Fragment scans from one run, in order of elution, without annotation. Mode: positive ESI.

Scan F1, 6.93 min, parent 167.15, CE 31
97.11: 56, 105.05: 77, 107.20: 128, 109.17: 58, 111.16: 59, 120.10: 930, 121.16: 999, 122.12: 72, 123.13: 155, 124.13: 96, 125.17: 120, 126.16: 72, 130.28: 56, 131.18: 40, 134.98: 201, 136.14: 65, 138.12: 326, 139.11: 586, 140.14: 74, 148.10: 163, 149.05: 995, 150.11: 200

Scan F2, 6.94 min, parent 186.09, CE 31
77.16: 77, 95.04: 96, 104.14: 102, 110.13: 493, 111.12: 42, 120.02: 137, 123.14: 96, 126.18: 37, 138.16: 38, 139.10: 114, 140.09: 86, 141.01: 44, 142.87: 211, 149.20: 36, 151.13: 62, 153.01: 44, 157.08: 182, 158.10: 63, 167.05: 639, 168.20: 395, 169.04: 582, 169.97: 999

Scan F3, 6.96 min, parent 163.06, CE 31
89.15: 267, 101.09: 82, 103.12: 25, 105.19: 34, 107.06: 999, 116.15: 46, 117.10: 245, 118.01: 124, 119.12: 96, 121.17: 31, 127.05: 36, 129.98: 58, 131.23: 130, 131.98: 534, 133.10: 27, 134.00: 324, 135.04: 82, 136.09: 31, 144.07: 138, 145.10: 285, 145.96: 180, 147.13: 54

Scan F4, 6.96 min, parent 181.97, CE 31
114.19: 10, 123.23: 12, 125.10: 11, 133.17: 512, 134.15: 999, 135.14: 388, 136.23: 57, 139.10: 13, 140.14: 20, 149.07: 60, 150.15: 21, 153.15: 37, 154.17: 127, 161.07: 15, 162.01: 34, 163.25: 153, 164.05: 258, 165.01: 29

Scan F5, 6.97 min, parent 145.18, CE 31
85.10: 484, 86.19: 35, 98.23: 16, 99.07: 235, 101.99: 26, 103.13: 26, 127.02: 999, 128.14: 28

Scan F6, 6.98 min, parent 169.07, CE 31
95.19: 13, 107.19: 61, 109.20: 82, 122.20: 22, 123.13: 148, 124.06: 25, 125.10: 19, 126.14: 25, 127.16: 11, 133.19: 18, 137.02: 20, 140.16: 66, 141.11: 518, 150.25: 135, 151.09: 999, 152.07: 56

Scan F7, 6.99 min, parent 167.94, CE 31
97.19: 43, 105.13: 36, 107.21: 63, 108.18: 20, 109.19: 30, 111.13: 28, 121.12: 363, 122.10: 121, 123.11: 93, 124.13: 32, 125.21: 78, 126.18: 69, 130.01: 21, 131.18: 28, 135.06: 29, 136.12: 46, 138.33: 37, 139.12: 218, 140.22: 209, 149.05: 409, 149.98: 999, 151.02: 108

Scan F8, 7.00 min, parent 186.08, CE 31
77.10: 65, 95.01: 82, 104.13: 110, 110.11: 519, 111.13: 50, 120.01: 153, 123.23: 80, 125.17: 32, 126.13: 32, 138.15: 39, 139.14: 154, 140.11: 97, 142.93: 180, 149.11: 48, 151.13: 64, 153.10: 56, 157.06: 179, 158.12: 68, 167.06: 575, 168.23: 336, 169.09: 408, 169.99: 999

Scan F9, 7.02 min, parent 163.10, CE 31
89.13: 268, 101.18: 75, 103.18: 32, 105.11: 37, 107.06: 999, 116.18: 36, 117.06: 257, 117.99: 69, 119.08: 89, 121.25: 27, 127.09: 35, 130.00: 37, 131.05: 79, 131.96: 319, 133.32: 27, 134.00: 192, 135.07: 82, 136.04: 45, 144.12: 139, 145.03: 303, 146.03: 370, 147.06: 58

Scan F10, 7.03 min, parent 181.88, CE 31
121.23: 13, 123.12: 10, 133.11: 444, 134.13: 999, 135.14: 411, 136.17: 48, 137.26: 10, 138.30: 11, 139.21: 12, 140.19: 13, 149.05: 47, 150.12: 10, 153.06: 36, 154.11: 119, 160.97: 17, 162.02: 35, 163.18: 114, 163.97: 270, 165.09: 12

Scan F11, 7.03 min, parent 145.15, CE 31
85.16: 475, 86.11: 27, 98.31: 26, 99.12: 243, 102.00: 27, 103.12: 26, 127.06: 999, 128.14: 13

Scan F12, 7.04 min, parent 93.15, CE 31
57.20: 90, 75.12: 999

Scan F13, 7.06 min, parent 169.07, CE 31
95.20: 12, 107.17: 80, 109.16: 101, 122.20: 24, 123.15: 171, 124.18: 18, 125.12: 24, 126.14: 19, 127.13: 11, 132.00: 14, 133.21: 18, 137.14: 18, 140.04: 78, 141.19: 567, 142.12: 13, 150.33: 195, 151.11: 999, 152.10: 61

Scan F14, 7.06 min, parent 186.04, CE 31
77.14: 81, 95.13: 90, 104.10: 104, 110.12: 465, 111.15: 58, 120.10: 133, 123.23: 84, 125.07: 39, 138.04: 54, 139.13: 123, 140.17: 94, 142.89: 211, 146.07: 38, 149.12: 54, 151.17: 80, 153.09: 36, 157.11: 130, 158.20: 63, 167.10: 549, 168.23: 324, 169.12: 410, 170.04: 999

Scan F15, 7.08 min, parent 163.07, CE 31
89.09: 322, 91.11: 26, 100.96: 88, 103.13: 28, 105.12: 30, 107.07: 999, 116.20: 39, 117.08: 252, 117.99: 30, 118.98: 85, 121.08: 41, 127.13: 43, 131.02: 64, 131.95: 208, 134.02: 122, 135.01: 72, 136.10: 45, 144.01: 178, 145.04: 330, 146.01: 412, 147.11: 60, 149.10: 28

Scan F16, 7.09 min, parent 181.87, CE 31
121.18: 11, 123.07: 13, 133.16: 470, 134.15: 999, 135.13: 423, 136.11: 68, 138.18: 12, 139.14: 12, 140.19: 17, 149.07: 20, 153.19: 52, 154.10: 111, 160.96: 24, 162.03: 27, 163.25: 130, 163.99: 374, 165.07: 15

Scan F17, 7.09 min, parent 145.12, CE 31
85.12: 523, 86.19: 34, 98.12: 19, 99.08: 267, 102.08: 26, 103.10: 30, 127.03: 999

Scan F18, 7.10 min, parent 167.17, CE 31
81.18: 38, 95.07: 31, 105.10: 38, 107.09: 110, 109.18: 74, 111.20: 47, 120.07: 598, 121.12: 999, 122.22: 60, 123.10: 213, 124.10: 93, 125.05: 139, 126.11: 52, 131.19: 51, 135.19: 45, 136.14: 42, 138.18: 217, 139.17: 311, 140.07: 83, 148.27: 167, 149.08: 818, 150.12: 187

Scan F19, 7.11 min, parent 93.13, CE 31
57.14: 118, 75.13: 999

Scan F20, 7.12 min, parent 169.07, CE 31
107.13: 75, 109.12: 108, 122.04: 23, 123.12: 163, 124.13: 16, 125.17: 15, 126.11: 20, 127.13: 11, 133.19: 20, 137.13: 12, 140.11: 49, 141.20: 479, 150.23: 125, 151.07: 999, 152.15: 54

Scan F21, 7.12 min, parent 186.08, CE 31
77.13: 80, 95.12: 113, 104.10: 126, 110.11: 399, 111.17: 53, 120.14: 130, 123.14: 92, 125.12: 32, 126.13: 50, 138.15: 33, 139.15: 124, 140.12: 88, 142.88: 225, 145.93: 50, 149.15: 34, 151.18: 59, 157.15: 145, 158.11: 48, 167.09: 500, 168.22: 314, 169.12: 452, 170.10: 999

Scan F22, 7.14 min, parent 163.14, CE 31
89.14: 270, 91.14: 27, 101.14: 75, 103.14: 45, 105.12: 71, 107.07: 999, 116.34: 50, 117.10: 300, 118.04: 42, 119.02: 94, 121.15: 48, 127.09: 52, 131.11: 78, 131.98: 155, 134.01: 126, 135.02: 116, 136.04: 101, 144.13: 124, 145.11: 403, 145.98: 779, 147.14: 108, 149.08: 27

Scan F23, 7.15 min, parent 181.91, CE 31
121.20: 12, 123.23: 13, 133.11: 450, 134.13: 999, 135.12: 389, 136.12: 72, 139.13: 13, 140.17: 17, 149.02: 15, 150.15: 13, 153.11: 43, 154.08: 138, 160.99: 24, 162.00: 31, 163.26: 157, 163.97: 440, 165.02: 26

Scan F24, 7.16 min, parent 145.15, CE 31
85.11: 569, 86.19: 39, 98.29: 24, 99.19: 227, 101.99: 32, 103.18: 40, 127.02: 999, 128.11: 16

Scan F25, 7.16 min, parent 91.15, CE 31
73.08: 999

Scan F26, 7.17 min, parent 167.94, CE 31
81.07: 36, 97.09: 31, 105.16: 64, 107.18: 102, 111.21: 34, 112.02: 35, 121.07: 649, 122.13: 258, 123.13: 180, 124.19: 82, 125.11: 108, 126.17: 48, 131.15: 42, 132.13: 42, 136.17: 40, 137.08: 36, 139.10: 355, 140.15: 299, 141.15: 31, 149.02: 585, 150.06: 999, 151.06: 225

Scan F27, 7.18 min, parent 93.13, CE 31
57.18: 78, 75.14: 999, 75.86: 17

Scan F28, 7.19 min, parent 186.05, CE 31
77.11: 68, 95.13: 93, 104.14: 105, 110.21: 433, 111.17: 43, 120.09: 141, 123.11: 91, 125.14: 35, 126.09: 47, 139.12: 101, 140.21: 98, 141.22: 36, 142.97: 197, 151.11: 70, 153.07: 45, 157.10: 130, 158.08: 75, 166.42: 36, 167.13: 444, 168.24: 298, 169.08: 360, 170.00: 999

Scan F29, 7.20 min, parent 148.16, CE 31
88.16: 49, 101.10: 96, 102.11: 481, 103.09: 10, 105.09: 12, 120.23: 14, 121.17: 40, 129.06: 424, 130.08: 999, 131.14: 52

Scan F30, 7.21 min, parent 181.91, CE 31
105.16: 12, 123.10: 16, 133.16: 504, 134.17: 999, 135.13: 411, 136.14: 49, 138.10: 11, 139.15: 12, 140.11: 16, 153.11: 48, 154.09: 146, 161.07: 19, 162.06: 33, 163.23: 137, 163.98: 399, 165.06: 22

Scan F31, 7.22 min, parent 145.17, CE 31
85.13: 654, 86.13: 43, 98.29: 31, 99.11: 209, 102.05: 35, 103.10: 32, 127.01: 999, 128.17: 15

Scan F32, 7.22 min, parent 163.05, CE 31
89.07: 302, 91.04: 23, 100.62: 24, 101.24: 51, 103.16: 25, 105.12: 22, 107.06: 999, 116.94: 296, 118.07: 19, 119.08: 63, 120.16: 18, 121.19: 34, 127.15: 46, 131.09: 82, 132.03: 79, 134.02: 42, 135.07: 75, 136.08: 57, 143.98: 171, 145.09: 360, 145.97: 346, 147.17: 69

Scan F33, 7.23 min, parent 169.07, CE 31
95.22: 11, 98.12: 12, 107.23: 75, 109.17: 86, 113.17: 12, 122.15: 22, 123.14: 130, 124.19: 16, 125.10: 24, 126.25: 17, 127.11: 13, 133.11: 18, 137.08: 11, 140.16: 54, 141.11: 551, 150.35: 176, 151.12: 999, 152.22: 44

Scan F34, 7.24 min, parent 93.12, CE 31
57.17: 77, 75.14: 999

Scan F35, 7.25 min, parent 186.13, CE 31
77.14: 56, 95.12: 87, 104.09: 91, 110.09: 363, 111.17: 43, 120.05: 135, 123.23: 72, 125.04: 28, 126.19: 37, 138.18: 37, 139.13: 91, 140.16: 77, 142.95: 187, 145.89: 40, 151.11: 55, 153.14: 28, 157.06: 132, 158.10: 33, 167.06: 418, 168.23: 317, 169.07: 374, 170.01: 999

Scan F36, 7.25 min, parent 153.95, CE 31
71.24: 11, 81.19: 11, 93.10: 37, 95.11: 88, 97.16: 25, 107.08: 72, 108.18: 28, 109.13: 105, 110.15: 16, 111.17: 20, 112.15: 12, 121.12: 46, 125.17: 63, 126.20: 35, 135.09: 324, 135.97: 999, 137.04: 26

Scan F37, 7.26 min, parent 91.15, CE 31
59.08: 12, 73.09: 999, 74.72: 14

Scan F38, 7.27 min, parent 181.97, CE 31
105.03: 11, 114.07: 22, 121.18: 10, 123.09: 16, 133.15: 535, 134.15: 999, 135.14: 459, 136.19: 65, 137.23: 14, 138.17: 14, 139.13: 18, 140.16: 22, 149.09: 11, 153.13: 43, 154.14: 156, 161.02: 20, 161.97: 24, 163.29: 195, 163.96: 502, 165.17: 27

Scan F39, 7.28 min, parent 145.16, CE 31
85.12: 674, 86.11: 38, 98.20: 21, 99.11: 241, 101.99: 35, 103.21: 36, 127.02: 999, 128.12: 15

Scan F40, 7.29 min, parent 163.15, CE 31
89.09: 270, 90.98: 34, 101.15: 74, 103.16: 35, 105.07: 50, 107.07: 999, 116.37: 40, 117.09: 249, 118.03: 28, 119.08: 69, 121.21: 49, 127.20: 58, 131.05: 76, 131.98: 86, 134.00: 61, 135.05: 94, 136.04: 94, 144.17: 85, 145.03: 295, 145.96: 833, 147.05: 104, 149.12: 18

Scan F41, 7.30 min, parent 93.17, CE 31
57.17: 130, 75.08: 999

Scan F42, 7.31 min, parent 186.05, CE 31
77.14: 72, 95.04: 98, 104.05: 110, 110.11: 415, 111.13: 59, 120.08: 121, 123.21: 98, 126.22: 32, 138.22: 44, 139.13: 137, 140.12: 89, 142.93: 211, 145.98: 40, 149.17: 47, 151.15: 55, 153.19: 44, 157.16: 143, 158.23: 57, 167.05: 534, 168.22: 338, 169.13: 434, 170.12: 999

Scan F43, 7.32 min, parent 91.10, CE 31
62.99: 13, 73.12: 999

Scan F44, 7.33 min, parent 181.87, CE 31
121.10: 15, 123.12: 15, 133.16: 526, 134.17: 999, 135.12: 391, 136.19: 49, 139.14: 13, 140.14: 16, 149.05: 16, 150.14: 11, 153.23: 45, 154.19: 135, 161.07: 12, 162.09: 39, 163.24: 166, 163.99: 424, 164.98: 17

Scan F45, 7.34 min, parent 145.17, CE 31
85.11: 733, 86.12: 45, 98.22: 19, 99.09: 208, 102.00: 32, 103.13: 44, 127.04: 999, 128.12: 17

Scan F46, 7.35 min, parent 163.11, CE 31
89.08: 289, 91.16: 24, 101.03: 71, 103.15: 24, 105.00: 59, 107.08: 999, 116.19: 39, 117.06: 251, 118.08: 31, 119.03: 62, 121.15: 34, 127.10: 47, 130.98: 68, 132.04: 87, 133.43: 22, 134.11: 74, 135.08: 94, 136.01: 55, 144.06: 93, 145.09: 334, 145.98: 448, 147.12: 86

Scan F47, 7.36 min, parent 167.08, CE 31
95.21: 32, 97.18: 32, 105.08: 70, 107.21: 90, 108.08: 34, 109.12: 72, 111.20: 41, 120.06: 820, 121.10: 999, 122.20: 56, 123.20: 174, 124.10: 106, 125.20: 118, 130.06: 42, 131.18: 62, 136.08: 50, 138.12: 317, 139.15: 355, 140.11: 53, 148.10: 253, 149.06: 760, 150.13: 165

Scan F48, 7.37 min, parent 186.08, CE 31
77.13: 60, 95.04: 79, 104.17: 87, 110.10: 296, 111.14: 45, 120.14: 135, 123.18: 79, 126.11: 32, 138.15: 26, 139.16: 85, 140.17: 66, 141.09: 23, 142.99: 159, 144.14: 24, 149.11: 27, 151.13: 51, 157.17: 103, 158.08: 33, 167.11: 371, 168.18: 260, 169.05: 342, 170.03: 999

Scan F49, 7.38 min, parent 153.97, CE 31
71.13: 17, 81.11: 18, 93.11: 53, 95.12: 98, 97.16: 26, 107.10: 90, 108.14: 33, 109.11: 132, 110.15: 27, 111.17: 34, 121.06: 69, 125.17: 79, 126.18: 52, 135.18: 445, 135.97: 999, 137.11: 48

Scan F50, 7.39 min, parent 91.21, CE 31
59.10: 12, 63.13: 12, 73.08: 999, 75.22: 18

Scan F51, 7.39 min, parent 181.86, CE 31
121.14: 16, 123.14: 17, 133.15: 500, 134.14: 999, 135.11: 392, 136.18: 57, 138.11: 13, 139.12: 14, 140.19: 19, 149.05: 23, 153.05: 38, 154.13: 111, 160.99: 23, 162.00: 33, 163.22: 123, 163.99: 294, 165.04: 23

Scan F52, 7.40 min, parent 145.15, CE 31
85.10: 849, 86.18: 52, 98.30: 23, 99.12: 203, 102.00: 24, 103.19: 44, 127.05: 999, 128.08: 13

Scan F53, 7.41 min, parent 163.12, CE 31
89.15: 275, 101.15: 63, 103.10: 34, 105.15: 70, 107.08: 999, 116.34: 41, 117.07: 266, 118.01: 66, 119.01: 68, 121.19: 27, 127.17: 37, 130.15: 21, 131.02: 78, 131.95: 262, 133.99: 180, 135.03: 77, 136.00: 60, 144.13: 101, 145.11: 304, 145.99: 336, 147.16: 83, 148.97: 28

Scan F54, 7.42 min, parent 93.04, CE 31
57.18: 157, 75.15: 999

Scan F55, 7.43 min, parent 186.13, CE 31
77.12: 67, 95.12: 76, 104.09: 99, 110.12: 407, 111.18: 62, 120.07: 115, 123.15: 104, 126.14: 34, 138.20: 41, 139.14: 103, 140.16: 57, 142.31: 41, 143.08: 156, 149.08: 36, 151.21: 64, 153.04: 49, 157.09: 142, 158.15: 65, 167.07: 440, 168.14: 263, 169.04: 396, 169.98: 999

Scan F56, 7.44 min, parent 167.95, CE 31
95.13: 29, 97.14: 35, 98.22: 38, 105.04: 65, 107.12: 109, 109.13: 37, 111.09: 31, 121.13: 461, 122.19: 210, 123.12: 140, 124.04: 60, 125.10: 120, 126.16: 100, 131.13: 30, 132.08: 23, 135.04: 28, 139.14: 325, 140.07: 317, 141.36: 25, 149.11: 597, 150.03: 999, 151.07: 209

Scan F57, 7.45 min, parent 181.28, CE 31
121.20: 11, 123.16: 10, 125.11: 12, 133.10: 519, 134.13: 999, 135.12: 379, 136.11: 55, 138.19: 21, 149.07: 86, 152.10: 56, 153.08: 47, 154.18: 98, 160.95: 16, 162.07: 44, 163.09: 140, 164.12: 85

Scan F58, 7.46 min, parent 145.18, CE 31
85.11: 891, 86.21: 60, 98.16: 17, 99.08: 191, 102.05: 18, 103.16: 42, 127.03: 999, 128.20: 13

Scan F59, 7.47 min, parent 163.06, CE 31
89.15: 256, 101.20: 71, 103.08: 21, 105.14: 28, 107.06: 999, 116.17: 45, 117.06: 222, 118.10: 79, 119.08: 53, 121.25: 33, 127.02: 27, 129.91: 31, 131.03: 96, 132.05: 340, 133.97: 217, 135.16: 95, 136.12: 26, 144.08: 120, 145.08: 279, 145.95: 187, 147.09: 72, 149.22: 23

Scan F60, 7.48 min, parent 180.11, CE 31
105.14: 41, 109.21: 24, 112.10: 30, 123.20: 33, 132.19: 78, 133.10: 786, 134.13: 975, 135.10: 231, 137.17: 55, 138.16: 34, 145.12: 54, 147.01: 24, 148.05: 42, 149.06: 27, 150.28: 42, 151.05: 274, 152.10: 386, 153.23: 26, 161.18: 166, 162.09: 624, 163.06: 999, 165.14: 27

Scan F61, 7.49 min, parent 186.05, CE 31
77.14: 57, 95.14: 76, 100.17: 29, 104.09: 90, 110.08: 439, 111.16: 62, 120.14: 121, 123.24: 84, 126.22: 34, 138.19: 52, 139.17: 121, 140.16: 82, 142.93: 206, 149.18: 42, 151.15: 51, 153.16: 38, 157.07: 165, 158.11: 40, 167.07: 466, 168.10: 271, 169.02: 400, 170.11: 999

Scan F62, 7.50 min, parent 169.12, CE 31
107.24: 65, 108.28: 11, 109.21: 77, 122.28: 34, 123.09: 148, 124.26: 31, 125.18: 19, 126.13: 24, 127.20: 14, 137.13: 17, 138.85: 10, 140.15: 50, 141.21: 662, 142.15: 17, 150.22: 124, 151.10: 999, 152.06: 72

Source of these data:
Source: Rattus norvegicus
Instrument: Thermo Q Exactive Orbitrap
Material: brain tissue
Method: positive mode, reversed phase C18-PFP
Run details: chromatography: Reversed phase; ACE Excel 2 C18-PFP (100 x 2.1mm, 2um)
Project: Cocaine administration and withdrawal
